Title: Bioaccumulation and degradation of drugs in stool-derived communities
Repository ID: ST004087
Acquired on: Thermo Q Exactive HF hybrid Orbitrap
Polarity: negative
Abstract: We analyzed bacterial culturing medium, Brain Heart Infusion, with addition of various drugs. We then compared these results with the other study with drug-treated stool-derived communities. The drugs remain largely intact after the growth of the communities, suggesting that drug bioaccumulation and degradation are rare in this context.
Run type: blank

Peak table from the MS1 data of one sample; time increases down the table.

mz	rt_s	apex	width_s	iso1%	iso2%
185.0450	41	2.9e4	4	-	-
258.9159	41	2.4e5	12	-	-
113.0068	41	2.2e5	6	-	-
140.9853	41	1.7e5	2	-	-
168.8864	41	1.6e5	5	-	-
191.8547	41	1.6e5	7	-	-
141.8673	41	1.6e5	7	-	-
163.9282	41	1.4e5	7	-	-
292.8964	41	1.3e5	4	-	-
339.0209	41	1.1e5	9	-	-
185.8652	41	9.2e4	7	-	-
248.8870	41	6.6e4	10	-	-
195.9056	41	6.4e4	4	-	-
170.8835	41	5.8e4	5	-	-
129.9750	41	4.9e4	4	-	-
123.0080	41	4.1e4	11	-	-
243.8992	41	4.0e4	4	-	-
356.9997	41	3.4e4	7	-	-
265.8509	41	3.1e4	4	-	-
114.9333	41	3.0e4	3	-	-
325.0300	41	2.7e4	2	-	-
302.9811	42	1.0e5	8	-	-
275.9061	42	9.6e4	7	-	-
109.0099	42	5.1e4	12	-	-
122.8933	42	5.0e4	5	-	-
385.0309	42	4.9e4	20	-	-
403.8314	42	4.2e4	5	-	-
110.0239	42	3.8e4	8	-	-
367.0213	42	3.5e4	4	-	-
366.8572	42	3.3e4	5	-	-
134.0136	42	3.1e4	8	-	-
111.0079	42	2.0e5	3	-	-
197.8894	42	2.0e5	8	-	-
197.9628	42	9.7e4	7	-	-
212.8845	42	9.7e4	5	-	-
239.9031	42	9.1e4	10	-	-
307.8560	42	7.6e4	10	-	-
319.2312	42	7.0e4	11	-	-
202.9977	42	4.0e4	3	-	-
238.9949	42	4.0e4	8	-	-
231.0071	42	3.8e4	7	-	-
132.9228	42	3.1e4	2	-	-
195.0857	43	1.3e5	9	-	-
278.0681	43	6.3e4	6	-	-
130.0586	43	4.0e4	6	-	-
279.0081	43	5.4e4	13	-	-
261.0779	43	4.7e4	6	-	-
326.9031	43	3.5e4	7	-	-
380.0239	43	3.3e4	2	-	-
188.9488	43	1.6e5	2	-	-
189.0401	43	1.1e5	4	-	-
157.0110	43	5.9e4	10	-	-
221.0817	43	4.7e4	14	-	-
219.8452	43	3.6e4	7	-	-
317.1242	43	3.1e4	4	-	-
102.0188	44	4.3e4	11	-	-
145.0074	44	4.2e4	9	-	-
291.1450	44	3.9e4	4	-	-
226.9782	44	8.1e4	7	-	-
158.8461	44	5.5e4	12	-	-
295.0207	44	3.7e4	4	-	-
335.9741	44	2.0e5	8	-	-
140.9853	44	1.4e5	7	-	-
362.9930	44	9.4e4	5	-	-
90.9867	44	9.0e4	9	-	-
190.8811	44	5.5e4	4	-	-
97.0286	44	5.4e4	5	-	-
401.0252	44	5.0e4	6	-	-
285.0368	44	4.7e4	3	-	-
166.9956	44	3.1e4	3	-	-
130.1141	44	2.9e4	10	-	-
187.0608	45	2.0e5	7	-	-
159.0292	45	1.6e5	4	-	-
377.1802	45	1.5e5	2	-	-
346.0030	45	1.4e5	8	-	-
524.9253	45	8.6e4	2	-	-
307.0026	45	7.1e4	11	-	-
95.0242	45	6.9e4	21	-	-
243.0379	45	6.6e4	3	-	-
405.0175	45	5.9e4	6	-	-
297.0367	45	4.8e4	5	-	-
445.0317	45	4.6e4	9	-	-
146.9064	45	4.4e4	4	-	-
79.9563	45	4.2e4	13	-	-
203.0135	45	3.9e4	3	-	-
361.0492	45	3.2e4	3	-	-
277.1844	45	2.5e5	7	-	-
195.8104	45	1.5e5	9	-	-
474.9432	45	1.4e5	8	-	-
319.0572	45	1.1e5	8	-	-
320.9809	45	9.1e4	9	-	-
339.0086	45	9.0e4	11	-	-
397.0137	45	7.4e4	3	-	-
337.9713	45	7.3e4	3	-	-
231.0508	45	5.9e4	4	-	-
319.0207	45	5.9e4	4	-	-
225.0614	45	5.9e4	14	-	-
351.0450	45	5.5e4	3	-	-
387.0100	45	4.9e4	7	-	-
274.9757	45	4.7e4	3	-	-
